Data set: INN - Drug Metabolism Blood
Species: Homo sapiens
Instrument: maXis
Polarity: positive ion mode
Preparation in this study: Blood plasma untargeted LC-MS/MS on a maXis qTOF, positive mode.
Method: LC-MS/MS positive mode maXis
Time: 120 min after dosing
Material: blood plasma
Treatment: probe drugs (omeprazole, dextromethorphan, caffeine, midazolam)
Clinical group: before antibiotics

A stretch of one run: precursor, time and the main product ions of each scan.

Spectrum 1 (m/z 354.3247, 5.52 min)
1. 75.0236|308
2. 80.9469|105
3. 85.1012|258
4. 99.0613|158
5. 107.9708|111
6. 111.0603|155
7. 128.0983|117
8. 129.0751|193
9. 132.0909|108
10. 145.0503|105
11. 268.2512|108
12. 295.2814|252
13. 296.2866|223
14. 313.2954|325
15. 315.2921|108
16. 331.2992|999
17. 349.3057|179
18. 354.3207|448

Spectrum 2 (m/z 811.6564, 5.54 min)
1. 86.0947|22
2. 184.0489|43
3. 184.0728|999
4. 185.0737|56
5. 186.0757|32
6. 187.0856|25
7. 270.3086|32
8. 280.8106|24
9. 405.1996|24
10. 419.3126|25
11. 532.4090|26
12. 623.4552|32
13. 746.5006|28
14. 751.5454|32
15. 754.5265|24
16. 807.6020|23
17. 809.6409|42
18. 811.6663|223

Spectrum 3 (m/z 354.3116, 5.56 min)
1. 77.0077|101
2. 98.1017|73
3. 113.0798|131
4. 115.0559|68
5. 117.0724|86
6. 131.0725|75
7. 132.0869|103
8. 139.1477|91
9. 146.1041|141
10. 169.1420|70
11. 225.1109|96
12. 285.2632|133
13. 287.8110|65
14. 313.2875|247
15. 314.2924|161
16. 331.3045|999
17. 332.3062|242
18. 349.3139|101

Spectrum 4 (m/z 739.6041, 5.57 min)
1. 226.9529|66
2. 327.0951|120
3. 381.1245|76
4. 381.3008|999
5. 382.2582|132
6. 382.3015|82
7. 383.3012|85
8. 385.2422|91
9. 476.6793|91
10. 569.0554|66
11. 580.6389|82
12. 599.4921|107
13. 651.0732|88
14. 672.3593|126
15. 700.0869|91
16. 737.4738|82
17. 737.6210|91
18. 737.6687|117

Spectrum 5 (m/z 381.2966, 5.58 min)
1. 128.9536|43
2. 145.0430|53
3. 155.0184|51
4. 163.0443|53
5. 184.0694|53
6. 262.2577|47
7. 269.9976|49
8. 272.9783|36
9. 309.1233|41
10. 320.7850|36
11. 321.3299|57
12. 323.1701|39
13. 338.3484|37
14. 360.3373|67
15. 364.3009|32
16. 365.3179|59
17. 379.3091|69
18. 381.2986|999

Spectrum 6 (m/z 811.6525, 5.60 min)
1. 86.0958|34
2. 180.8722|30
3. 184.0719|999
4. 185.0749|116
5. 186.0758|33
6. 219.0712|23
7. 233.0041|24
8. 318.8038|23
9. 368.1799|35
10. 372.9571|23
11. 457.7394|26
12. 564.6818|31
13. 627.5359|65
14. 628.5309|55
15. 711.0644|24
16. 742.0223|27
17. 748.6085|30
18. 752.5255|71

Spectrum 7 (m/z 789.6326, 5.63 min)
1. 125.0009|13
2. 154.9929|16
3. 156.1716|12
4. 180.9773|12
5. 184.0732|999
6. 185.0499|17
7. 185.0753|110
8. 186.0762|13
9. 381.2827|18
10. 524.3710|30
11. 565.3218|14
12. 718.2501|15
13. 785.6548|61
14. 786.5744|24
15. 786.6525|19
16. 787.0276|13
17. 787.6015|34
18. 789.6256|170

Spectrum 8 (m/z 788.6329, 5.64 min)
1. 184.0729|999
2. 185.0769|47
3. 187.0808|10
4. 287.1211|11
5. 785.5599|10
6. 785.6265|22
7. 785.6689|58
8. 786.6045|49

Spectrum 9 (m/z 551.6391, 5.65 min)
1. 80.9483|256
2. 182.9592|147
3. 196.8713|290
4. 284.9155|116
5. 298.3483|201
6. 330.8656|116
7. 333.2899|132
8. 342.7714|143
9. 371.9000|105
10. 377.7515|101
11. 384.7321|132
12. 446.8925|101
13. 471.3701|97
14. 494.0219|132
15. 499.9343|101
16. 533.4238|105
17. 549.3699|97
18. 551.6365|999

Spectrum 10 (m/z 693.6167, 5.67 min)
1. 214.0547|72
2. 266.8638|58
3. 270.2297|79
4. 281.8356|66
5. 309.1906|66
6. 311.2849|73
7. 365.3253|62
8. 371.8126|75
9. 380.7618|62
10. 464.9733|70
11. 525.4291|75
12. 555.8938|66
13. 561.4883|68
14. 646.5781|66
15. 675.6156|182
16. 676.5988|83
17. 679.6016|83
18. 693.6108|999

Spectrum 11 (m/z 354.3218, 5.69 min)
1. 75.0257|152
2. 77.0067|286
3. 80.9461|177
4. 85.1003|123
5. 89.0449|112
6. 95.0165|192
7. 113.0818|120
8. 130.0763|157
9. 147.0841|115
10. 184.8918|160
11. 213.1611|120
12. 295.2855|175
13. 313.2911|679
14. 314.2981|132
15. 329.2901|123
16. 331.2994|999
17. 332.3017|157
18. 354.3186|681

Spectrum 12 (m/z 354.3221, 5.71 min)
1. 77.0077|124
2. 79.0209|120
3. 95.0156|68
4. 99.0614|106
5. 113.0766|64
6. 117.0753|87
7. 121.0667|66
8. 129.0748|143
9. 135.0880|68
10. 147.0844|89
11. 149.0887|71
12. 159.1201|64
13. 295.2855|125
14. 313.2913|233
15. 314.2864|221
16. 331.3036|999
17. 332.2995|252
18. 354.3183|468

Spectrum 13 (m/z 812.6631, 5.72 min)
1. 115.9645|47
2. 184.0726|999
3. 185.0753|91
4. 300.9691|37
5. 403.1944|42
6. 408.7777|39
7. 493.2355|41
8. 527.3219|46
9. 605.5374|46
10. 608.8453|42
11. 640.9400|48
12. 751.5290|68
13. 752.5320|62
14. 772.9415|44
15. 777.4926|64
16. 809.4408|54
17. 809.5712|43
18. 810.5934|217

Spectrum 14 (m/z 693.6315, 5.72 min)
1. 165.9284|999
2. 184.0775|486
3. 218.9189|375
4. 251.1226|541
5. 254.1007|569
6. 332.3037|402
7. 340.9532|389
8. 353.1717|500
9. 373.1865|583
10. 377.7802|541
11. 386.1102|375
12. 392.4305|416
13. 438.2026|402
14. 526.4202|874
15. 528.9418|389
16. 611.0872|389
17. 635.1323|416
18. 646.2220|874

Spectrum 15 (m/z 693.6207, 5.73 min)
1. 190.0957|50
2. 269.2227|92
3. 277.1401|66
4. 292.1075|61
5. 307.8872|74
6. 311.2939|50
7. 329.1118|66
8. 361.2964|48
9. 494.8025|55
10. 524.4219|63
11. 524.9031|101
12. 525.4202|50
13. 566.8013|50
14. 675.6006|201
15. 676.5444|61
16. 676.6071|166
17. 677.5728|96
18. 693.6150|999

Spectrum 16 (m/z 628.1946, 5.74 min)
1. 223.0620|474
2. 224.0662|117
3. 267.0025|121
4. 281.0530|138
5. 285.0053|167
6. 297.0767|121
7. 298.0825|118
8. 299.0577|246
9. 355.0712|999
10. 356.0677|313
11. 357.0627|187
12. 359.0291|96
13. 371.0990|892
14. 372.1022|354
15. 373.0917|252
16. 429.0927|174
17. 445.1148|202
18. 446.1176|185

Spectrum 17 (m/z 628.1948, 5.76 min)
1. 223.0639|484
2. 225.0415|129
3. 266.9985|236
4. 281.0479|105
5. 285.0079|200
6. 297.0801|236
7. 298.0829|114
8. 299.0631|146
9. 355.0680|775
10. 356.0734|301
11. 357.0726|124
12. 371.1009|999
13. 372.1026|167
14. 373.1002|222
15. 429.0902|184
16. 430.0840|101
17. 445.1181|223
18. 625.0365|80

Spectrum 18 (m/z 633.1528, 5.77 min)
1. 224.0672|22
2. 251.8807|24
3. 286.0140|25
4. 289.0009|24
5. 301.0579|45
6. 341.0144|38
7. 356.0739|30
8. 357.0602|56
9. 371.1033|27
10. 373.0962|42
11. 374.1124|47
12. 387.9576|23
13. 447.1185|29
14. 491.0230|31
15. 504.3403|23
16. 532.7755|29
17. 574.7502|23
18. 633.1486|999

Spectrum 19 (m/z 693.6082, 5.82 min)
1. 246.8497|59
2. 441.3227|124
3. 452.7216|68
4. 459.7131|61
5. 524.3624|84
6. 525.4130|84
7. 532.9332|56
8. 605.4067|59
9. 609.0179|56
10. 610.6420|61
11. 633.5448|81
12. 675.6116|102
13. 675.6685|68
14. 676.6234|63
15. 677.5940|66
16. 691.4846|63
17. 691.5344|129
18. 693.6118|999

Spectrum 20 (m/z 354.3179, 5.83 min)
1. 75.0272|127
2. 78.0033|70
3. 95.0189|68
4. 96.0157|72
5. 101.0403|68
6. 111.0646|146
7. 113.0777|116
8. 117.0554|91
9. 129.0717|87
10. 131.0924|116
11. 295.2749|150
12. 313.2929|397
13. 314.2919|184
14. 331.3041|999
15. 332.3025|199
16. 333.3017|110
17. 349.3190|116
18. 354.3176|572

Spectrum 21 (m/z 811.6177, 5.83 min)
1. 86.0943|29
2. 124.9927|41
3. 146.9801|74
4. 184.0722|999
5. 185.0769|78
6. 330.7343|32
7. 377.8611|46
8. 497.6769|36
9. 547.0064|33
10. 557.6373|36
11. 566.9891|36
12. 633.0547|30
13. 675.6337|34
14. 736.8729|34
15. 749.5461|41
16. 752.5239|73
17. 808.6800|36
18. 809.6644|54

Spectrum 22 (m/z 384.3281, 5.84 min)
1. 80.9517|108
2. 137.0603|95
3. 163.0299|86
4. 177.0725|54
5. 186.1400|67
6. 223.0885|92
7. 247.1676|86
8. 253.1082|60
9. 256.8142|70
10. 261.1789|92
11. 327.9069|114
12. 338.3483|130
13. 339.3478|54
14. 358.2487|101
15. 358.8848|67
16. 364.3251|143
17. 382.2226|89
18. 384.3321|999

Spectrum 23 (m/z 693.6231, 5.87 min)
1. 80.9490|63
2. 138.9054|31
3. 198.8627|38
4. 420.9389|68
5. 427.7863|32
6. 440.3109|35
7. 469.9102|44
8. 524.4050|40
9. 538.5851|36
10. 545.9078|51
11. 554.1301|47
12. 634.1472|41
13. 640.9946|35
14. 645.9847|33
15. 675.5983|107
16. 683.3295|33
17. 690.5337|33
18. 693.6186|999

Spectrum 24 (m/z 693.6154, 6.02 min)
1. 172.9822|49
2. 184.8860|60
3. 200.9512|62
4. 283.8310|58
5. 409.6889|49
6. 449.0080|69
7. 492.9934|73
8. 523.3779|54
9. 544.2847|92
10. 549.8599|62
11. 575.3876|58
12. 675.5917|219
13. 676.6223|52
14. 689.5297|73
15. 690.5197|105
16. 691.5132|60
17. 692.0131|110
18. 693.6108|999

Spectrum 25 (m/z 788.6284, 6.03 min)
1. 166.0610|13
2. 184.0722|999
3. 185.0744|60
4. 186.0748|33
5. 199.9238|15
6. 262.2508|14
7. 286.8217|15
8. 304.0977|15
9. 309.8910|18
10. 325.8322|15
11. 370.7224|15
12. 390.7936|18
13. 400.7265|17
14. 456.8440|20
15. 779.1811|13
16. 784.5675|13
17. 785.6561|46
18. 786.6384|33

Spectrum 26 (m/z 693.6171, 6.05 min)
1. 184.8826|61
2. 252.8827|50
3. 257.9527|51
4. 303.0843|70
5. 314.7846|67
6. 342.9421|48
7. 380.8524|48
8. 412.3073|48
9. 416.1104|51
10. 441.3087|57
11. 457.6953|59
12. 476.4433|61
13. 511.1506|57
14. 571.6025|51
15. 675.5977|154
16. 676.6180|79
17. 684.1610|50
18. 693.6142|999

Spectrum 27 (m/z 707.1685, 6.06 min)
1. 223.0595|19
2. 225.0406|18
3. 239.0965|13
4. 264.8979|14
5. 284.8421|13
6. 307.1093|15
7. 320.9153|12
8. 327.1919|13
9. 357.0678|26
10. 358.0734|17
11. 359.0323|19
12. 371.0993|15
13. 372.3687|20
14. 373.0983|26
15. 431.1024|16
16. 494.9909|14
17. 692.1725|14
18. 707.1698|999

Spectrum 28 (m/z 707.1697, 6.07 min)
1. 169.0028|6
2. 223.0645|7
3. 224.0680|12
4. 225.0453|10
5. 297.0906|6
6. 343.0157|9
7. 345.0132|9
8. 355.0648|11
9. 356.0718|10
10. 357.0685|19
11. 371.0941|13
12. 372.1033|22
13. 373.0935|22
14. 375.0802|9
15. 431.0929|9
16. 447.1120|22
17. 612.7299|7
18. 707.1699|999

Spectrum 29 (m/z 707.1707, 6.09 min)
1. 152.1836|11
2. 167.0548|10
3. 223.0690|25
4. 223.0965|10
5. 224.0628|11
6. 297.0822|23
7. 298.0802|19
8. 355.0706|17
9. 361.0288|17
10. 371.1062|19
11. 372.1032|27
12. 373.1086|49
13. 384.7591|13
14. 427.2011|10
15. 430.0914|21
16. 644.0192|28
17. 696.0317|13
18. 707.1697|999

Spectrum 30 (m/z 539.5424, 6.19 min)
1. 190.9033|22
2. 256.2569|30
3. 257.2775|20
4. 280.9380|21
5. 281.2943|347
6. 282.2783|999
7. 283.2807|167
8. 299.3060|567
9. 300.3089|142
10. 301.3108|36
11. 311.2942|31
12. 400.9928|26
13. 413.7684|19
14. 492.9044|28
15. 520.5229|20
16. 536.6215|72
17. 537.4750|57
18. 537.5375|778

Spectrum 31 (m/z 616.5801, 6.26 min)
1. 166.9523|167
2. 227.9253|172
3. 243.0514|177
4. 243.9393|212
5. 245.9329|182
6. 250.9125|187
7. 290.9188|167
8. 329.9603|221
9. 349.9602|192
10. 351.9674|246
11. 393.9728|276
12. 439.0848|172
13. 475.9887|576
14. 477.9877|241
15. 540.0048|502
16. 558.0322|212
17. 559.5031|231
18. 616.5762|999

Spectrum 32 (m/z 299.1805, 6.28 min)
1. 96.9190|571
2. 126.9587|999
3. 157.1562|547
4. 216.1123|594
5. 240.0765|666
6. 243.0581|927
7. 253.1689|594
8. 253.2519|404
9. 260.1251|737

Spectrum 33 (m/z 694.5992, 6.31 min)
1. 121.0113|330
2. 218.0771|320
3. 309.1523|519
4. 314.7752|280
5. 344.7755|360
6. 352.8094|330
7. 381.7218|330
8. 485.3508|370
9. 524.8251|290
10. 559.5319|360
11. 618.6050|360
12. 650.9875|320
13. 651.2608|300
14. 671.9277|300
15. 675.6061|999
16. 676.5953|529
17. 677.5756|350
18. 691.5676|490

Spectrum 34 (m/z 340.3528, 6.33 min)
1. 80.9479|92
2. 97.0649|63
3. 97.0985|84
4. 123.1138|71
5. 156.1377|52
6. 167.1435|63
7. 184.1140|55
8. 184.8861|123
9. 198.8548|55
10. 303.3048|84
11. 310.8998|52
12. 338.1995|68
13. 338.3413|325
14. 340.3542|999

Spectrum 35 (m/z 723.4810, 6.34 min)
1. 184.8970|67
2. 196.8561|44
3. 383.1406|92
4. 405.7384|43
5. 439.2090|40
6. 449.2867|44
7. 496.2821|49
8. 551.3242|88
9. 557.2365|63
10. 575.8637|49
11. 592.6389|45
12. 607.3809|49
13. 608.3977|131
14. 663.4562|245
15. 664.4582|119
16. 685.4378|999
17. 686.4328|285
18. 687.4382|75

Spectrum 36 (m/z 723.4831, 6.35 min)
1. 342.7863|40
2. 349.8601|39
3. 370.7911|43
4. 439.2034|46
5. 440.2043|39
6. 495.2698|113
7. 496.2705|50
8. 552.3218|39
9. 607.3856|189
10. 608.4048|51
11. 663.4514|175
12. 664.4632|143
13. 685.3779|44
14. 685.4339|999
15. 686.4387|275
16. 687.4325|73
17. 687.4657|52
18. 721.4586|48

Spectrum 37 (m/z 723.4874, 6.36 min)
1. 117.9579|23
2. 138.9074|29
3. 208.9141|23
4. 256.8102|22
5. 384.7412|20
6. 429.0263|20
7. 439.1989|49
8. 440.1970|25
9. 495.2563|63
10. 551.3292|77
11. 552.3259|28
12. 607.3895|141
13. 608.3948|93
14. 663.4531|222
15. 664.4548|86
16. 685.3557|21
17. 685.4346|999
18. 686.4352|240

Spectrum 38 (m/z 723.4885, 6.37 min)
1. 196.8636|31
2. 303.8037|22
3. 439.2033|26
4. 440.2062|22
5. 495.2621|119
6. 496.2734|34
7. 551.3297|151
8. 552.3340|35
9. 607.3803|93
10. 608.3831|26
11. 609.4058|74
12. 663.4561|453
13. 664.4543|240
14. 665.4615|46
15. 685.3665|33
16. 685.4368|999
17. 686.4393|370
18. 687.4459|48

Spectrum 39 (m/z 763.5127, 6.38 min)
1. 100.1078|130
2. 101.0710|999
3. 123.0797|130
4. 184.0714|279
5. 185.1189|123
6. 298.8578|123
7. 362.9263|123
8. 398.2679|110
9. 437.1947|110
10. 447.7167|140
11. 495.2689|159
12. 506.3614|143
13. 551.3296|146
14. 636.6240|126
15. 647.5590|133
16. 648.5499|126
17. 663.4542|130
18. 760.7073|110

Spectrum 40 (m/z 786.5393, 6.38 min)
1. 80.9482|51
2. 115.9636|46
3. 124.0877|236
4. 125.0900|104
5. 132.9845|70
6. 154.9752|46
7. 184.0723|999
8. 185.0660|49
9. 303.1568|66
10. 348.9782|49
11. 363.7885|46
12. 475.0396|70
13. 508.6944|54
14. 601.8947|47
15. 641.4764|52
16. 663.4495|67
17. 691.9788|52
18. 783.1829|80

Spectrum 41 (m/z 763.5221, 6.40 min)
1. 101.0718|999
2. 138.9059|112
3. 184.0738|367
4. 185.0336|136
5. 198.8615|119
6. 229.1535|96
7. 233.1589|96
8. 256.8257|99
9. 359.2136|119
10. 482.2663|129
11. 538.8794|119
12. 544.8278|126
13. 557.0058|99
14. 572.7923|103
15. 598.0155|109
16. 599.1222|136
17. 760.6008|169
18. 761.6967|122

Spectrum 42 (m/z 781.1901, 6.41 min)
1. 118.1285|61
2. 177.1084|61
3. 184.0665|97
4. 247.1361|61
5. 254.8251|78
6. 295.1128|50
7. 295.1905|47
8. 368.9844|58
9. 373.1068|49
10. 431.0852|71
11. 447.1071|60
12. 453.3659|47
13. 462.9450|55
14. 628.8927|47
15. 636.6717|61
16. 778.3123|50
17. 779.5480|55
18. 781.1893|999

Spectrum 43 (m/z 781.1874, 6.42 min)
1. 124.0865|50
2. 184.0703|34
3. 223.0594|74
4. 281.0499|33
5. 299.0566|25
6. 300.0682|40
7. 355.0655|76
8. 356.0705|92
9. 357.0748|67
10. 359.0280|42
11. 361.0186|44
12. 371.1032|98
13. 372.1108|57
14. 373.0962|66
15. 429.0874|39
16. 430.0827|33
17. 446.1124|36
18. 781.1878|999

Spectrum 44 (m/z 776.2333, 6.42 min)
1. 207.0351|280
2. 223.0655|300
3. 281.0524|285
4. 298.0822|335
5. 299.0583|271
6. 300.0570|236
7. 341.0108|396
8. 355.0692|999
9. 356.0708|775
10. 357.0716|230
11. 359.0204|373
12. 371.1033|987
13. 373.1012|285
14. 429.0886|347
15. 431.0833|233
16. 445.1192|670
17. 446.1155|277
18. 503.1090|323

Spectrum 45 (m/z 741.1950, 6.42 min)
1. 167.0639|150
2. 225.0466|251
3. 281.0493|233
4. 299.0637|999
5. 301.0545|227
6. 341.0191|260
7. 342.0099|215
8. 355.0692|319
9. 359.0273|322
10. 361.0212|165
11. 415.0375|398
12. 416.0345|331
13. 429.0832|322
14. 431.0767|169
15. 503.1083|650
16. 504.1036|288
17. 505.0969|187
18. 685.4399|270

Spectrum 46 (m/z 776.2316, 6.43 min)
1. 114.0630|123
2. 223.0653|518
3. 281.0480|390
4. 299.0613|514
5. 301.0585|163
6. 355.0680|964
7. 356.0729|242
8. 357.0757|248
9. 359.0273|287
10. 371.1016|999
11. 372.1053|653
12. 373.0998|203
13. 429.0857|497
14. 430.0893|158
15. 431.0826|121
16. 445.1193|580
17. 446.1292|137
18. 503.1057|336

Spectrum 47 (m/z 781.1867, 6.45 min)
1. 184.0696|36
2. 223.0662|43
3. 270.9708|25
4. 281.0494|26
5. 282.0530|36
6. 297.0833|28
7. 299.0813|29
8. 355.0691|82
9. 356.0705|26
10. 360.0346|33
11. 361.0386|26
12. 371.1007|86
13. 372.1058|37
14. 373.1042|60
15. 375.0883|30
16. 429.0833|33
17. 447.1065|36
18. 781.1888|999

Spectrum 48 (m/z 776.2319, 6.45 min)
1. 184.0696|150
2. 225.0390|186
3. 267.0000|140
4. 281.0513|242
5. 297.0730|135
6. 299.0570|283
7. 341.0166|242
8. 350.0803|126
9. 355.0681|963
10. 357.0602|140
11. 359.0297|194
12. 371.1024|999
13. 372.0975|254
14. 373.0963|223
15. 415.0311|131
16. 429.0832|285
17. 446.1282|157
18. 503.1044|314

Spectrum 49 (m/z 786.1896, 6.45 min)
1. 124.0950|113
2. 124.9985|51
3. 125.0904|49
4. 126.0742|49
5. 184.0716|999
6. 371.2822|69
7. 376.8028|49
8. 479.7971|49
9. 552.4308|51
10. 607.3892|51
11. 619.5272|59
12. 634.8687|49
13. 663.4083|57
14. 668.8924|59
15. 698.9999|60
16. 782.1940|473
17. 783.1818|692
18. 784.1872|279

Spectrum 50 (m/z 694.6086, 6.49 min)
1. 215.1453|156
2. 237.9490|173
3. 252.8897|156
4. 262.9704|156
5. 330.7281|167
6. 363.8654|206
7. 391.3117|229
8. 439.3135|374
9. 536.8582|190
10. 544.9586|212
11. 599.4557|246
12. 605.3991|173
13. 675.6046|324
14. 676.6163|335
15. 677.5896|290
16. 689.5100|167
17. 691.5626|173
18. 694.6154|999

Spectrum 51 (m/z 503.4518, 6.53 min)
1. 80.9462|218
2. 175.9141|108
3. 187.8919|123
4. 190.8996|108
5. 198.8677|203
6. 217.1058|102
7. 253.1848|72
8. 256.8169|93
9. 299.8354|87
10. 343.7654|108
11. 374.0128|81
12. 417.2706|120
13. 434.9828|84
14. 457.2623|102
15. 464.9626|90
16. 480.0044|93
17. 501.3826|75
18. 503.4557|999

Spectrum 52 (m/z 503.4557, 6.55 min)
1. 80.9472|166
2. 107.9657|114
3. 123.1185|82
4. 140.0778|100
5. 165.9327|77
6. 200.8640|95
7. 204.9261|90
8. 237.1114|77
9. 269.1509|71
10. 335.8700|98
11. 336.9717|103
12. 341.2976|85
13. 415.8021|87
14. 464.9757|77
15. 500.7543|82
16. 501.3285|82
17. 501.3787|119
18. 503.4525|999

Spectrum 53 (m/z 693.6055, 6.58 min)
1. 80.9465|477
2. 136.0494|569
3. 193.0756|553
4. 206.8901|753
5. 256.8199|430
6. 300.9269|646
7. 301.9737|861
8. 315.9964|400
9. 360.9692|400
10. 370.6966|461
11. 373.9011|461
12. 399.9711|430
13. 437.3040|584
14. 466.0655|400
15. 544.4186|569
16. 675.5997|999
17. 676.6045|846
18. 690.5286|415

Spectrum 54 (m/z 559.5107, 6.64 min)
1. 80.9475|103
2. 82.9443|117
3. 136.0465|89
4. 202.0278|113
5. 254.8184|120
6. 308.2863|89
7. 312.9270|76
8. 330.8400|89
9. 344.9339|89
10. 355.2692|100
11. 404.2235|113
12. 434.8772|110
13. 437.2053|141
14. 473.7002|89
15. 537.9819|93
16. 557.3843|230
17. 557.4282|117
18. 559.5177|999

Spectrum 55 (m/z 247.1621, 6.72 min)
1. 78.9665|48
2. 80.9429|48
3. 107.0574|44
4. 124.0860|999
5. 135.1759|30
6. 148.0866|95
7. 164.9603|26
8. 165.1139|128
9. 188.1264|61
10. 205.0815|82
11. 247.1644|112

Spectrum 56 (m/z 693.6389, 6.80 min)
1. 95.0265|854
2. 198.8625|581
3. 208.8893|581
4. 209.0782|527
5. 214.1396|672
6. 227.2037|472
7. 266.8489|672
8. 309.1495|636
9. 311.2478|527
10. 323.1257|581
11. 381.2899|818
12. 427.0278|581
13. 585.9957|508
14. 630.5063|654
15. 676.5896|999
16. 677.6039|527
17. 679.5784|508
18. 690.4495|491

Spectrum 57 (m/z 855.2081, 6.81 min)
1. 95.0847|77
2. 179.0313|84
3. 198.8681|92
4. 286.9882|87
5. 314.7987|84
6. 355.1856|82
7. 366.0223|82
8. 381.7679|92
9. 437.2120|97
10. 447.1128|82
11. 459.8312|114
12. 513.7838|89
13. 585.9177|92
14. 684.0127|82
15. 684.7780|94
16. 687.5121|84
17. 687.9576|102
18. 855.2042|999

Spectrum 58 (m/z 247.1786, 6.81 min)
1. 80.9476|109
2. 124.0860|999
3. 125.0883|69
4. 129.9404|24
5. 148.0862|79
6. 187.9959|42
7. 235.8921|37
8. 244.8729|28

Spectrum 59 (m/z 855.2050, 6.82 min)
1. 223.0683|37
2. 277.9322|29
3. 283.0482|34
4. 297.0890|30
5. 355.0652|46
6. 356.0717|34
7. 371.1012|32
8. 372.0931|56
9. 373.1010|64
10. 374.0929|27
11. 431.0846|30
12. 446.1212|35
13. 447.1108|72
14. 449.1051|34
15. 501.7348|30
16. 533.0839|31
17. 778.0513|27
18. 855.2062|999

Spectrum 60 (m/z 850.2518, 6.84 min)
1. 223.0602|171
2. 266.9981|298
3. 268.9947|144
4. 281.0502|147
5. 297.0823|193
6. 299.0537|301
7. 355.0677|773
8. 356.0717|581
9. 357.0723|232
10. 359.0318|169
11. 360.0294|165
12. 371.0944|999
13. 372.1063|235
14. 373.1009|334
15. 429.0871|169
16. 445.1187|385
17. 519.1311|220
18. 850.2502|253

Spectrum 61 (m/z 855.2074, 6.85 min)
1. 256.8177|37
2. 281.0730|40
3. 286.9616|36
4. 297.0830|45
5. 299.0616|53
6. 341.0211|39
7. 355.0675|84
8. 356.0641|41
9. 357.0858|39
10. 371.0956|67
11. 372.1099|36
12. 374.0894|37
13. 392.1123|35
14. 445.1196|46
15. 470.8234|39
16. 544.7701|37
17. 585.0458|37
18. 855.2057|999

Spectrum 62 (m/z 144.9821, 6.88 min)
1. 85.9443|60
2. 99.9673|63
3. 103.9582|60
4. 114.9547|130
5. 117.9849|55
6. 121.9655|999
7. 122.9656|68
8. 123.9756|41
9. 131.9638|118
10. 134.9654|89
11. 144.9798|408

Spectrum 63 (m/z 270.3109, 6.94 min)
1. 80.9470|97
2. 107.9686|142
3. 158.9839|81
4. 176.9981|106
5. 187.2201|100
6. 200.0356|87
7. 200.8540|84
8. 270.3145|999

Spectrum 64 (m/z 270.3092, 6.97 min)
1. 82.9432|421
2. 83.0205|298
3. 138.9051|368
4. 184.8888|438
5. 186.2169|456
6. 191.9951|876
7. 209.8203|543
8. 254.2457|999

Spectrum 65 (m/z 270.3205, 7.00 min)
1. 229.9441|617
2. 230.1413|999
3. 254.2477|822
4. 256.2639|676

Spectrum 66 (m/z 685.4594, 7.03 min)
1. 192.9049|935
2. 223.8797|659
3. 308.9490|680
4. 330.7433|659
5. 366.7356|957
6. 375.0485|723
7. 389.0727|680
8. 393.0959|744
9. 432.7578|744
10. 433.7346|999
11. 485.2323|701
12. 492.9307|765
13. 517.0186|786
14. 561.0267|638
15. 579.5674|701
16. 628.9039|638
17. 629.5502|744
18. 683.3998|701

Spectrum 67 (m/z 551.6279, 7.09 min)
1. 80.9475|76
2. 82.9442|46
3. 107.9647|49
4. 187.0121|56
5. 190.9718|63
6. 281.8300|46
7. 298.3444|81
8. 355.0637|46
9. 359.2175|51
10. 368.8493|69
11. 418.2812|76
12. 441.2907|56
13. 463.2584|46
14. 508.8182|61
15. 511.0045|69
16. 517.3799|51
17. 548.3112|46
18. 551.6321|999

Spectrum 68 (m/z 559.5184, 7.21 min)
1. 214.0825|107
2. 216.8352|59
3. 226.8932|87
4. 232.0714|74
5. 237.1098|87
6. 245.0640|102
7. 296.8659|66
8. 307.1668|66
9. 326.8953|74
10. 330.8446|94
11. 335.2219|102
12. 352.8941|94
13. 360.7636|61
14. 418.0803|71
15. 460.9505|82
16. 464.5670|110
17. 501.2202|61
18. 559.5204|999

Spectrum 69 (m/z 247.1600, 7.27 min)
1. 80.9496|113
2. 107.9678|54
3. 124.0285|39
4. 124.0863|999
5. 125.0885|158
6. 126.8716|35
7. 128.9554|33
8. 129.9434|51
9. 137.9892|28
10. 148.0865|41
11. 155.0627|22
12. 165.1161|25
13. 187.9874|19
14. 190.1103|27
15. 206.1463|49
16. 235.9043|18
17. 237.0054|52

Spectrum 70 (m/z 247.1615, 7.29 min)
1. 80.9489|47
2. 90.9757|60
3. 124.0866|999
4. 125.0885|55
5. 133.9746|50
6. 146.9596|66
7. 148.0873|160
8. 165.1133|87
9. 206.1412|39
10. 235.8949|57
11. 247.1618|144

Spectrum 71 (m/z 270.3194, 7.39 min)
1. 100.0762|415
2. 134.9991|553
3. 186.2197|999
4. 189.1100|707
5. 210.8794|492
6. 213.1317|323
7. 230.1425|599
8. 254.2443|369

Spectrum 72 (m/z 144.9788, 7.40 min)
1. 103.9545|173
2. 114.9519|48
3. 116.9578|65
4. 117.9604|42
5. 121.9651|999
6. 131.9639|221
7. 133.9587|52

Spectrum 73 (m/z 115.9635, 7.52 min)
1. 75.9228|56
2. 76.9304|68
3. 83.9275|46
4. 98.9594|115
5. 102.9424|76
6. 104.9471|76
7. 115.9615|999
